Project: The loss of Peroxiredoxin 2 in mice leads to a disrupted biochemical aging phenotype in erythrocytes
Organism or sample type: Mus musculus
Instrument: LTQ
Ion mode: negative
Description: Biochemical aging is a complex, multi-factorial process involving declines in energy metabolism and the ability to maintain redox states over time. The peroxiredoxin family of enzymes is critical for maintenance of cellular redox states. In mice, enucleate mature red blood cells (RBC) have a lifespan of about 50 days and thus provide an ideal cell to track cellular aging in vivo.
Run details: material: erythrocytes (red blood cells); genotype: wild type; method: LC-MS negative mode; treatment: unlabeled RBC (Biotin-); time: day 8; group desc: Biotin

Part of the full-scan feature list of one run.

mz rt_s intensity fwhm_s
372.0 39 1.9e3 3
354.6 39 1.2e4 2
170.0 39 1.0e4 1
131.2 39 9.8e3 12
437.0 39 9.6e3 3
340.1 39 4.4e3 2
594.8 39 4.1e3 3
258.1 39 3.3e3 2
297.1 39 2.4e3 2
599.8 39 1.2e3 3
459.6 40 1.3e4 6
458.0 40 1.1e4 1
623.2 40 7.0e3 3
597.5 40 5.1e3 2
621.7 40 3.1e3 2
200.0 40 1.1e4 3
110.2 40 4.9e3 2
418.9 40 1.2e4 3
386.7 40 1.2e4 2
620.3 40 1.1e4 2
286.7 40 1.1e4 2
227.0 40 1.1e4 6
486.4 40 1.0e4 3
242.9 40 1.0e4 4
210.9 40 8.4e3 2
544.5 40 7.9e3 2
411.6 41 1.3e4 2
545.6 41 1.3e4 6
589.4 41 1.3e4 3
665.2 41 1.3e4 3
551.4 41 1.3e4 4
413.9 41 1.3e4 4
473.9 41 1.3e4 3
436.5 41 1.2e4 5
298.9 41 1.2e4 5
712.2 41 1.2e4 4
330.7 41 1.2e4 5
479.5 41 1.1e4 4
335.8 41 1.1e4 2
658.1 41 1.1e4 4
625.2 41 1.1e4 5
702.3 41 1.0e4 4
332.8 41 9.7e3 4
732.1 41 8.9e3 5
476.6 41 8.8e3 3
387.8 41 8.7e3 5
358.8 41 8.7e3 2
423.7 41 1.3e4 5
690.2 41 1.3e4 2
362.7 41 1.3e4 5
812.4 41 1.3e4 3
680.3 41 1.3e4 5
587.5 41 1.3e4 2
767.2 41 1.2e4 4
644.7 41 1.2e4 4
422.8 41 1.2e4 2
863.1 41 1.2e4 3
833.2 41 1.1e4 4
675.5 41 1.1e4 3
583.7 41 1.1e4 2
673.6 41 1.0e4 3
844.9 41 1.0e4 5
711.0 41 9.5e3 5
175.1 41 8.0e3 10
130.1 41 6.7e3 3
116.2 41 6.1e3 8
348.2 41 5.6e3 3
628.8 42 1.3e4 3
521.4 42 1.3e4 6
647.8 42 1.3e4 4
562.7 42 1.3e4 2
437.6 42 1.3e4 3
557.5 42 1.3e4 3
710.3 42 1.3e4 2
780.3 42 1.2e4 5
703.9 42 1.2e4 4
415.8 42 1.1e4 3
104.2 42 1.1e4 4
420.7 42 1.0e4 3
667.9 42 1.0e4 5
561.7 42 1.0e4 3
751.1 42 9.7e3 5
744.5 42 8.4e3 6
873.1 42 8.0e3 4
776.6 42 7.9e3 3
769.8 42 7.6e3 4
728.8 42 7.4e3 5
659.9 42 7.0e3 3
931.3 42 6.5e3 2
662.6 42 1.4e4 3
886.6 42 1.3e4 3
692.0 42 1.3e4 4
472.9 42 1.3e4 5
381.9 42 1.2e4 6
643.7 42 1.2e4 4
766.2 42 1.2e4 4
586.9 42 1.2e4 3
520.9 42 1.2e4 5
661.2 42 1.2e4 3
759.6 42 1.1e4 3
653.0 42 1.1e4 4
474.9 42 1.1e4 2
619.7 42 1.1e4 3
345.7 42 1.1e4 3
733.9 42 1.0e4 3
845.3 42 1.0e4 4
737.6 42 9.8e3 4
118.2 42 9.7e3 3
181.2 42 8.8e3 7
875.4 42 8.5e3 4
148.1 42 7.8e3 5
309.9 42 7.3e3 3
297.0 42 7.1e3 3
433.9 43 1.3e4 4
552.6 43 1.3e4 5
740.5 43 1.3e4 2
734.7 43 1.3e4 5
865.0 43 1.2e4 3
722.4 43 1.2e4 3
809.1 43 1.2e4 3
558.9 43 1.1e4 2
835.4 43 1.1e4 3
629.8 43 1.1e4 3
842.6 43 1.1e4 3
679.2 43 1.1e4 4
574.8 43 1.0e4 5
659.3 43 1.0e4 3
908.7 43 1.0e4 3
851.0 43 1.0e4 5
158.2 43 1.0e4 3
597.9 43 9.9e3 3
807.1 43 9.5e3 5
694.3 43 8.6e3 5
827.5 43 8.5e3 3
566.7 43 8.4e3 3
778.8 43 7.1e3 4
781.1 43 1.3e4 3
700.3 43 1.3e4 4
359.9 43 1.2e4 3
837.4 43 1.1e4 5
174.2 43 1.1e4 5
750.1 43 1.1e4 5
397.9 43 1.1e4 5
824.9 43 1.0e4 3
375.9 43 9.7e3 2
723.3 43 9.3e3 3
543.3 43 8.5e3 5
247.8 43 8.5e3 2
585.6 43 8.2e3 3
883.4 43 8.0e3 4
490.0 43 7.8e3 2
803.3 43 7.7e3 3
525.9 43 7.6e3 3
329.8 43 1.3e4 5
654.0 43 1.3e4 4
487.8 43 1.2e4 2
716.2 43 1.1e4 4
449.0 43 1.0e4 3
783.9 43 1.0e4 3
540.4 43 1.0e4 1
460.1 43 9.1e3 3
261.9 43 8.9e3 5
166.2 43 7.8e3 3
334.1 43 7.7e3 2
326.8 43 6.3e3 3
506.0 43 6.0e3 2
480.0 43 5.7e3 6
812.8 44 1.3e4 3
256.4 44 1.1e4 3
537.3 44 9.0e3 2
480.7 44 8.7e3 2
254.5 44 8.2e3 18
348.7 44 5.4e3 2
476.9 44 5.3e3 2
429.1 45 1.2e4 2
100.1 45 7.5e3 17
126.2 45 4.3e3 3
249.1 45 9.0e3 3
155.1 45 8.0e3 6
248.2 45 3.4e3 3
514.9 45 6.8e3 3
209.0 45 5.7e3 6
293.6 45 4.9e3 2
299.3 45 4.3e3 1
403.8 45 3.4e3 3
156.3 45 3.3e3 4
454.1 45 3.0e3 3
238.0 45 2.4e3 2
280.0 45 2.2e3 2
220.1 46 1.2e4 3
109.1 46 1.1e4 5
588.1 46 1.0e4 3
309.0 46 6.2e3 3
304.1 46 6.0e3 3
363.9 46 5.9e3 4
401.0 46 4.2e3 2
323.4 46 3.1e3 1
246.4 46 3.0e3 2
662.9 46 2.9e3 2
204.2 46 2.4e3 2
358.5 46 1.0e3 3
103.2 46 1.3e4 28
139.1 46 7.3e3 35
635.0 46 6.4e3 3
651.0 46 3.4e3 3
715.9 46 2.6e3 2
363.3 46 2.6e3 3
191.1 46 2.4e3 5
379.1 46 2.4e3 3
445.1 46 1.8e3 3
503.3 46 1.4e3 5
207.0 47 5.3e3 6
267.3 47 3.1e3 1
376.0 47 2.9e3 3
941.8 47 2.0e3 2
334.4 47 1.9e3 2
529.0 47 1.1e3 3
419.0 47 1.0e3 3
114.2 47 1.3e4 3
338.1 47 9.6e3 3
164.1 47 6.7e3 12
195.1 47 3.7e3 7
196.1 47 2.8e3 6
335.4 47 2.6e3 3
653.1 47 2.3e3 2
236.0 47 2.3e3 3
441.0 47 1.8e3 3
324.1 47 1.7e3 3
501.4 48 6.5e3 3
140.1 48 4.4e3 3
377.2 48 3.5e3 4
316.6 48 3.1e3 3
142.2 48 2.6e3 12
288.2 48 1.7e3 6
367.0 48 1.2e3 3
120.2 48 4.9e3 7
210.0 48 3.2e3 5
557.7 48 1.0e3 3
392.5 48 3.4e3 3
274.0 48 3.2e3 2
321.5 48 1.4e3 5
534.9 49 3.2e3 3
333.7 49 2.4e3 5
574.9 49 2.1e3 1
324.8 49 1.4e3 4
273.7 49 9.9e3 2
243.0 49 6.9e3 3
276.0 49 6.1e3 3
263.3 49 3.1e3 3
494.9 49 2.4e3 3
259.1 49 2.3e3 2
289.2 49 1.9e3 4
270.4 49 1.7e3 4
471.1 49 1.4e3 4
338.7 49 1.4e3 5
473.1 49 1.3e3 5
505.0 49 1.3e3 2
514.9 49 9.9e2 2
244.1 50 6.9e3 4
266.0 50 5.8e3 3
260.0 50 4.8e3 3
456.6 50 4.3e3 3
325.9 50 3.6e3 3
479.1 50 1.8e3 3
301.8 50 1.7e3 4
502.3 50 1.7e3 4
540.3 50 1.4e3 4
414.1 50 1.1e3 1
314.9 50 9.9e2 4
274.9 50 3.4e3 3
351.2 50 2.4e3 4
110.2 51 1.3e3 5
310.9 52 1.4e3 7
298.5 52 1.2e3 3
301.1 52 1.1e3 3
270.1 52 1.1e3 3
372.6 52 1.0e3 2
291.7 52 1.0e3 5
524.1 52 9.3e2 3
111.1 52 3.0e3 11
360.1 52 6.8e3 2
282.2 52 1.9e3 5
344.4 53 1.6e3 4
206.3 53 1.5e3 5
270.4 53 1.3e3 3
339.4 53 1.1e3 4
198.1 53 2.8e3 12
330.6 53 1.6e3 4
303.1 53 1.3e3 4
220.4 54 1.7e3 7
237.0 54 1.2e3 7
321.9 54 1.2e3 4
320.8 54 2.0e3 2
643.1 54 1.8e3 3
309.2 54 1.5e3 3
350.8 54 1.2e3 4
543.9 55 3.4e3 4
295.2 55 1.4e3 8
266.5 55 1.1e3 3
193.0 55 2.3e3 4
482.3 55 1.8e3 3
296.1 56 1.9e3 3
276.0 56 1.6e3 4
536.2 56 2.2e3 3
373.5 56 1.1e3 2
247.8 57 6.4e3 2
201.9 57 5.3e3 3
347.8 57 3.5e3 3
363.8 57 3.2e3 3
249.0 57 2.7e3 3
203.9 57 2.4e3 4
262.6 57 2.4e3 4
291.1 57 1.3e3 3
274.3 57 1.3e3 3
466.6 57 5.2e3 3
238.0 57 4.3e3 2
543.6 57 3.2e3 1
242.3 57 2.7e3 3
467.0 57 2.4e3 2
235.0 57 1.9e3 4
485.3 57 1.9e3 4
271.2 57 1.9e3 7
298.3 57 1.2e3 9
544.9 57 1.0e3 3
240.2 58 1.4e3 2
354.7 58 1.0e3 5
224.1 58 3.0e3 3
247.1 59 1.6e3 5
210.0 59 1.6e3 4
357.8 59 1.2e3 4
141.2 59 4.0e3 30
268.2 59 1.2e3 6
543.9 59 1.1e3 2
260.0 59 1.0e3 3
271.4 59 1.0e3 5
280.6 60 1.6e3 1
338.1 60 1.4e3 3
804.2 60 2.1e3 2
327.3 60 1.1e3 4
267.1 60 1.7e3 8
274.8 60 1.5e3 5
313.1 60 1.0e3 2
160.2 61 3.5e3 6
416.9 61 1.5e3 5
328.5 61 1.2e3 3
295.4 61 1.1e3 4
301.0 61 9.7e2 7
289.0 62 9.3e2 6
286.3 62 1.2e3 5
261.3 62 1.2e3 1
262.7 62 1.1e3 1
320.3 63 5.0e3 2
434.0 63 3.3e3 4
311.3 63 1.6e3 2
260.3 63 1.5e3 3
200.2 63 3.2e3 7
238.2 63 1.0e3 5
251.8 64 1.1e3 2
262.5 64 1.0e3 2
350.8 64 1.5e3 8
273.0 64 9.8e2 8
224.1 65 2.8e3 3
111.3 65 3.4e3 3
334.8 65 1.0e3 5
120.3 66 6.8e3 12
239.0 66 1.6e3 4
302.8 66 1.2e4 2
259.0 66 1.3e3 13
279.0 66 1.1e3 2
631.0 66 9.5e2 3
197.0 67 9.9e3 3
167.1 67 6.3e3 4
302.3 67 3.8e3 3
325.1 67 2.2e3 5
202.1 67 1.7e3 6
341.2 67 1.2e3 3
212.1 67 4.9e3 3
338.0 67 3.3e3 4
251.1 67 2.3e3 4
299.3 67 1.4e3 8
309.3 67 1.2e3 2
363.1 68 1.2e3 4
326.4 68 1.2e3 4
242.5 68 1.1e3 6
328.9 68 1.0e3 5
144.4 68 6.0e3 4
246.2 68 2.1e3 3
264.0 68 1.3e3 2
260.5 68 1.2e3 6
266.9 68 1.1e3 4
422.9 69 2.6e3 2
355.1 69 1.2e3 9
244.8 69 3.0e3 6
270.4 69 1.8e3 5
247.0 69 1.7e3 9
110.2 70 1.4e3 10
360.2 70 1.1e3 4
316.5 71 2.1e3 4
351.2 71 1.5e3 7
533.1 71 1.2e3 2
